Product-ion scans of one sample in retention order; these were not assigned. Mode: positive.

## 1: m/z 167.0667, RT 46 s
       m/z Intensität
=====================
   167.068        100
   161.991         15
   162.012         13
   154.880         11
   125.981         10
   149.096          8

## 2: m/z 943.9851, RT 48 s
       m/z Intensität
=====================
   943.994        100
   637.834         12
   460.521         12
   167.067         11
   642.702         10
   779.685          9
   759.224          7
   920.701          7
   312.747          5
   398.922          3

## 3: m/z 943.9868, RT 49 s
       m/z Intensität
=====================
   943.997        100
   594.251         16
   652.163         12
   735.310         11
   687.992         10
   245.942         10
   337.106          9
   854.570          8
   697.790          8
   727.157          7
   618.786          7
   524.683          6
   892.948          6
   532.274          3

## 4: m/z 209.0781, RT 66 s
       m/z Intensität
=====================
   209.079        100
   191.105         24
   193.159         24
   193.043         21
   141.092         15
   106.038         12

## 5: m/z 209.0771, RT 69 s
       m/z Intensität
=====================
   209.078        100
   189.967         24
   190.041         23
   183.016         21
   193.048         18
   162.007         16
   147.131         15
   149.057         11

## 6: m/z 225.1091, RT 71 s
       m/z Intensität
=====================
   225.110        100
   181.084         31
   140.037         26
   208.141         25
   186.043         24
   188.969         23
   207.059         23
   149.983         20
   203.965         18
   206.968         16

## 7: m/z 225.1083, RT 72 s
       m/z Intensität
=====================
   225.110        100
   141.952         20
   213.028         17
   170.997         17
   187.961         16
   200.992         16
   206.971         15
   133.097         13
   173.131         13

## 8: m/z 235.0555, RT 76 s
       m/z Intensität
=====================
   235.058        100
   195.984         31
   209.073         31
   115.113         27
   207.037         27
   189.049         24
   217.161         18
   170.958         17
   206.997         17
   135.099         15
   221.156         15
   183.051         14
   218.148         13

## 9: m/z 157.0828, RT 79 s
       m/z Intensität
=====================
   157.082        100
   102.950         14
   102.966         12

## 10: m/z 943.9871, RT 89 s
       m/z Intensität
=====================
   943.993        100
   532.949         16
   331.063         11
   680.179         10
   927.777          9
   518.606          7
   396.138          4

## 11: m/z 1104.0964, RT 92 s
       m/z Intensität
=====================
   183.099        100
   183.183         17
   762.443         14
   185.083         13
   944.005         13
   183.063         11
   184.106         10
   819.249          9
   944.981          9
   231.070          8
   796.602          8
   969.081          8
   943.929          7
   556.682          6
   791.820          6
   945.171          6

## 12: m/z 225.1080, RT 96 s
       m/z Intensität
=====================
   225.110        100
   152.948         29
   177.976         27
    97.969         26
   157.012         24
   167.062         22
   123.041         21
   179.980         21
   183.183          5

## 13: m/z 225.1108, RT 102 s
       m/z Intensität
=====================
   225.109        100
   109.110         27
   218.198         26
   182.979         24
   113.955         23
    83.021         19
   167.064         18
   141.957         17
   222.086         17
   161.030         14

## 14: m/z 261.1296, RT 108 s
       m/z Intensität
=====================
   261.130        100
    95.030         26
   231.055         24
   244.083         24
   221.135         23
   243.135         23
   162.989         21
   203.121         21
   233.023         20
   177.113         19
   189.131         19
   215.059         18
   178.010         17
   245.067         16
   199.046         14

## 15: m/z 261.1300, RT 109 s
       m/z Intensität
=====================
   261.130        100
   214.122         12
   249.065         12
   226.171         12
   172.038         11
   193.896         10
   161.037          9
   109.066          9
   194.087          9
   154.984          9
    97.068          8
   125.097          8
   235.080          7
   143.103          7
   197.050          6
   189.131          6
   118.062          6
   155.086          4

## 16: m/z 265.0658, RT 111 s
       m/z Intensität
=====================
   265.069        100
   163.040         23
   237.069         23
   247.031         22
   160.992         21
   105.028         18
   263.102         17
   218.954         16
   178.989         16
   194.895         14
   256.059         14
   248.085         14
   204.973         13
   252.037         13
   198.973         12
   181.087         11
   155.076         10
   196.040         10
   168.144         10
   207.059         10
   224.085          8
   197.042          7

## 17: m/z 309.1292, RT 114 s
       m/z Intensität
=====================
   195.043        100
   136.073         97
   252.037         92
   300.068         89
   205.047         86
   293.055         83
    97.105         75
   237.145         69
   195.098         67
   267.139         64
   160.971         56
   255.120         56
   225.177         47
   264.088         36

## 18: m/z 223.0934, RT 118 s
       m/z Intensität
=====================
   223.094        100
   149.919          2
   183.103          2
   120.079          2
    96.078          2
   143.084          2
   205.047          2
   130.021          2
   189.126          2
   181.044          2
    97.039          2
   206.974          2
   205.084          2
   179.059          2
   208.935          1
   207.100          1
   187.047          1

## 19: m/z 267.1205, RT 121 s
       m/z Intensität
=====================
   267.119        100
   175.118         31
   231.091         31
   250.072         28
   183.100         27
   209.085         24
   243.052         24
   115.072         23
   219.011         22
   248.123         21
   249.213         18

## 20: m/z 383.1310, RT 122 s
       m/z Intensität
=====================
   383.131        100
   223.096         33
   181.084         31
   211.079         28
   184.096         27
   224.100         27
   183.098         27
   291.080         27
    97.064         24
   179.037         23
   333.027         21
   189.065         20
   206.092         19
   185.037         18
   220.070         17
   314.210         17
   381.185         17
   287.093         16
   225.043         15
   361.208         15
   353.128         13

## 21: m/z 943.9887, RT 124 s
       m/z Intensität
=====================
   943.987        100
   243.049         21
   764.632         20
   707.184         19
   831.142         17
   927.947         17
   223.105         16
   462.519         16
   481.171         15
   580.874         15
   843.109         15
   163.035         15
   383.127         15
   285.072         14
   325.072         14
   922.042         13
   665.241         13
   291.086         12
   607.930         12
   609.202         12
   786.885         12
   505.139         12

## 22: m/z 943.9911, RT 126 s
       m/z Intensität
=====================
   943.993        100
   193.081         20
   263.997         19
   665.138         18
   761.727         17
   940.974         17
   238.986         16
   392.062         14
   452.949         13
   666.212         13
   217.084         13
   646.159         13
   237.115         12
   771.929         12
   291.087         12
   523.155         12
   591.481         12
   364.109         11
   743.111         11
   922.029         11
   283.115         10
   482.985         10

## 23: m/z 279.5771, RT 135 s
       m/z Intensität
=====================
   268.073        100
   277.077         49
   260.181         31
   175.039         27
   267.034         24
   269.072         24
   223.050         21
   259.061         21
   184.066         21
   244.062         19
   110.975         19
   151.070         19
   243.079         18
   225.028         17
   260.096         17
   262.050         16
   225.151         15
   211.050         14
   207.142         13
   221.081         13
   235.028          9
   255.015          8

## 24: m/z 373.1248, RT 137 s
       m/z Intensität
=====================
   373.124        100
   259.063         39
   230.141         29
   309.056         27
   313.039         24
   183.100         23
   287.083         23
   271.085         22
   218.080         21
   225.142         21
   228.122         20
   213.011         19
   278.098         19
   345.013         19
   283.112         18
   356.680         18
   178.061         17
   353.053         17
   251.021         16
   305.140         16
   357.102         15
   339.079         13

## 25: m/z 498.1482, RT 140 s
       m/z Intensität
=====================
   185.081        100
   251.127         52
   227.088         36
   309.074         30
   408.058         30
   154.024         29
   225.076         27
   252.125         27
   255.878         27
   273.096         27
   498.154         27
   299.307         26
   317.125         26
   328.103         26
   496.287         25
   239.094         24
   283.115         24
   150.078         23
   269.136         23
   186.993         22
   318.094         22
   342.915         22

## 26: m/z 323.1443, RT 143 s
       m/z Intensität
=====================
   323.147        100
   149.079         45
   247.014         33
   136.073         27
   251.084         24
   105.071         23
   305.120         23
   307.053         21
   259.083         20
   154.054         18
   139.954         18
   226.066         18
   307.159         18
   308.029         18
   211.071         17
   217.011         16
   161.015         15
   297.065         13
   232.969         12
   303.130         12
   319.150         12
   317.125         12

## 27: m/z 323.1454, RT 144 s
       m/z Intensität
=====================
   323.147        100
   321.128         27
   148.972         24
   283.148         24
   304.932         21
   239.085         21
   183.105         20
   189.126         20
   191.061         19
   321.068         19
   321.170         19
   204.050         19
   244.155         19
   170.971         17
   307.147         17
   219.105         16
   273.010         16
   265.102         15
   305.130         14
   305.092         13
   265.251         11
   279.118         11

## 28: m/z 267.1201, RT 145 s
       m/z Intensität
=====================
   267.121        100
   179.072         26
   249.114         20
   261.995         17
   231.131         16
   125.057         15
   233.157         15
   209.119         15
   249.071         15
   261.068         14
   221.120         14
   261.953         14
   245.071         13
   265.112         13
   243.832         13
   230.093         12
   167.095         11
    83.052         10
   192.087         10
   220.135          9
   115.108          9
   136.078          8

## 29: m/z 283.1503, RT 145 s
       m/z Intensität
=====================
   283.150        100
    99.044         36
   267.152         27
   161.083         25
   224.094         24
   149.057         22
   111.049         22
   265.146         22
   223.091         20
   247.127         20
   145.106         18
   159.120         18
   175.997         17
   266.118         17
   121.074         17
   105.063         16
   177.095         16
   255.031         16
   266.149         16
   211.036         15
   183.059         14
   238.082         14

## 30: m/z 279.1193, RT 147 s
       m/z Intensität
=====================
   279.121        100
   182.075         16
   259.105         16
   215.065         15
   235.062         15
   259.083         13
   267.064         13
   243.058         13
   178.045         12
   261.113         11
   232.061         11
   272.080         11
   243.129         11
   149.060         10
   197.098         10
   277.218         10
   192.985          9
   203.110          9
   205.127          9
   226.150          8
   236.126          8
   165.055          8

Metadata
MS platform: maXis
Sample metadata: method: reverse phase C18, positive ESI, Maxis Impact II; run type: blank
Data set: Lululemon clothes study
Keywords: clothes, beauty
